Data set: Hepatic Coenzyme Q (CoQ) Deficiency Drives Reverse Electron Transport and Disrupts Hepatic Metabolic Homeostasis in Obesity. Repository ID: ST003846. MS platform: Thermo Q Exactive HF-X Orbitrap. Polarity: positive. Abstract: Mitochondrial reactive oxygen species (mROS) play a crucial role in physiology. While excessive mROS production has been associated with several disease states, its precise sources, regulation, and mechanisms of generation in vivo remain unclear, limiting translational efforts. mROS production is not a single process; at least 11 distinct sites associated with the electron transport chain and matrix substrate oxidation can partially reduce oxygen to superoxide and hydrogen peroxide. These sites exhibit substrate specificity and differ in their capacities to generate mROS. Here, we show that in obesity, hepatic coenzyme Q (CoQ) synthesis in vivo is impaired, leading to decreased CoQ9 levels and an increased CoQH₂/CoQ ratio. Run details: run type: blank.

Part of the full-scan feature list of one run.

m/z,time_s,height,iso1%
245.045,1000,1.2e4,-
202.108,1000,1.1e4,-
101.071,1000,1.0e4,-
210.080,1002,1.1e4,-
363.164,1002,1.1e4,-
217.050,1002,9.3e3,-
111.056,1003,1.9e4,-
408.180,1003,1.4e4,-
297.991,1003,1.3e4,-
227.176,1003,1.1e4,-
321.952,1004,1.6e4,-
302.869,1004,1.2e4,-
304.248,1004,1.2e4,-
166.052,1004,1.1e4,-
211.181,1004,1.1e4,-
124.076,1004,1.1e4,-
264.254,1004,9.8e3,-
114.069,1005,1.9e4,-
219.018,1005,1.2e4,-
276.929,1005,9.9e3,-
317.115,1007,1.1e4,-
332.953,1008,1.9e4,-
253.141,1008,1.3e4,-
360.025,1008,1.3e4,-
232.062,1008,1.2e4,-
306.160,1008,9.9e3,-
169.086,1008,9.6e3,-
143.071,1008,9.1e3,-
183.063,1010,2.1e4,-
186.186,1010,1.1e4,-
237.010,1011,1.2e4,-
401.174,1013,1.2e4,-
212.165,1013,1.2e4,-
83.086,1014,2.9e4,-
257.960,1014,1.5e4,-
147.992,1014,1.2e4,-
332.114,1014,1.1e4,-
274.894,1015,3.1e4,-
139.112,1015,1.4e4,-
291.087,1015,1.2e4,-
238.167,1015,1.0e4,-
200.128,1015,1.0e4,-
152.107,1015,9.8e3,-
275.258,1015,8.2e3,-
242.106,1017,1.9e4,-
245.045,1017,1.3e4,-
141.066,1017,1.1e4,-
331.138,1017,1.0e4,-
344.985,1017,9.8e3,-
109.102,1018,2.4e4,-
75.056,1018,1.7e4,-
155.107,1018,1.6e4,-
402.922,1018,1.5e4,-
90.056,1018,1.4e4,-
148.097,1018,1.3e4,-
72.082,1018,1.2e4,-
200.005,1018,1.2e4,-
110.072,1018,1.2e4,-
72.045,1018,1.1e4,-
169.047,1018,1.1e4,-
286.072,1018,1.0e4,-
143.014,1019,1.7e4,-
211.097,1019,1.6e4,-
336.153,1019,1.3e4,-
96.045,1019,1.3e4,-
151.087,1019,1.3e4,-
303.929,1019,1.3e4,-
141.091,1019,1.2e4,-
256.264,1019,1.1e4,-
245.079,1020,2.6e4,-
170.118,1020,1.9e4,-
170.926,1020,1.6e4,-
118.123,1020,1.3e4,-
353.266,1020,1.1e4,-
250.178,1022,1.2e4,-
242.175,1022,1.1e4,-
310.132,1022,9.8e3,-
158.118,1022,9.7e3,-
186.113,1022,9.7e3,-
211.094,1023,2.4e4,-
399.347,1023,1.6e4,-
281.173,1023,1.5e4,-
229.236,1023,1.5e4,-
185.117,1023,1.1e4,-
153.074,1023,1.0e4,-
112.076,1023,1.0e4,-
378.960,1023,9.6e3,-
307.028,1025,1.0e4,-
114.069,1026,1.9e4,-
286.217,1026,1.1e4,-
98.061,1026,1.0e4,-
240.918,1028,1.3e4,-
302.206,1029,1.3e4,-
101.072,1029,1.2e4,-
197.079,1029,1.0e4,-
200.201,1030,1.5e4,-
256.965,1030,1.2e4,-
350.897,1030,1.2e4,-
223.064,1032,1.3e4,-
181.982,1032,1.2e4,-
